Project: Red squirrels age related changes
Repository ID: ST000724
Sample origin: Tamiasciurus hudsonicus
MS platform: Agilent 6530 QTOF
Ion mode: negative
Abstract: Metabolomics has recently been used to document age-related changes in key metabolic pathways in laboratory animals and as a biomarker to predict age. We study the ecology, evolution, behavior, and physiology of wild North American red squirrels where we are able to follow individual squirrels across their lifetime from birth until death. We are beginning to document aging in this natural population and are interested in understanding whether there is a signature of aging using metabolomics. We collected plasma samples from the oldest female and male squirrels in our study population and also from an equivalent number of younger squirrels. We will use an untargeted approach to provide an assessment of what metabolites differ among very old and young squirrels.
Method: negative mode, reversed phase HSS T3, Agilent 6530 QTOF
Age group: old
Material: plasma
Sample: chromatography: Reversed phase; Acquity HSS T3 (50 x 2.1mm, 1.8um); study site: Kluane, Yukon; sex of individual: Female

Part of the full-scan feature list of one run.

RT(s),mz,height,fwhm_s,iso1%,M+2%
970,514.284,3.8e3,11,-,-
971,415.191,2.3e3,15,-,-
972,511.256,9.7e3,5,-,-
972,512.264,5.4e3,6,-,-
972,257.175,4.9e3,5,19,-
972,497.276,3.4e3,5,39,-
973,427.198,9.2e3,6,26,-
975,493.245,1.7e3,5,-,-
976,134.865,1.6e3,37,-,-
977,367.211,1.5e3,8,-,-
977,345.229,7.0e3,5,-,-
977,449.274,1.6e3,7,27,-
978,509.254,1.8e3,11,38,-
978,272.187,1.6e3,6,-,-
981,491.301,6.0e3,5,38,10
983,323.185,3.0e3,6,24,-
983,323.187,2.9e3,5,-,-
984,775.679,2.3e3,5,24,-
986,509.264,1.5e3,8,-,-
988,496.272,1.8e3,13,-,-
988,634.301,3.0e3,5,35,-
989,528.290,4.8e3,5,35,-
989,269.839,1.6e3,49,-,-
989,493.245,5.0e3,5,30,-
991,255.123,1.6e3,4,-,-
992,401.217,1.7e3,6,32,-
993,415.198,1.6e3,6,-,-
993,343.156,1.9e3,5,-,-
994,651.340,1.5e3,5,43,27
995,514.284,4.3e3,7,42,14
995,530.277,2.3e3,8,34,19
995,242.946,1.8e3,29,-,-
995,612.316,1.7e3,7,41,-
996,530.282,2.1e3,9,36,20
997,427.197,3.6e3,5,28,-
997,323.186,2.9e3,7,-,-
998,134.892,1.5e3,25,-,-
1001,415.198,3.0e3,7,33,-
1001,511.257,7.2e3,5,30,-
1002,321.168,3.6e3,4,21,-
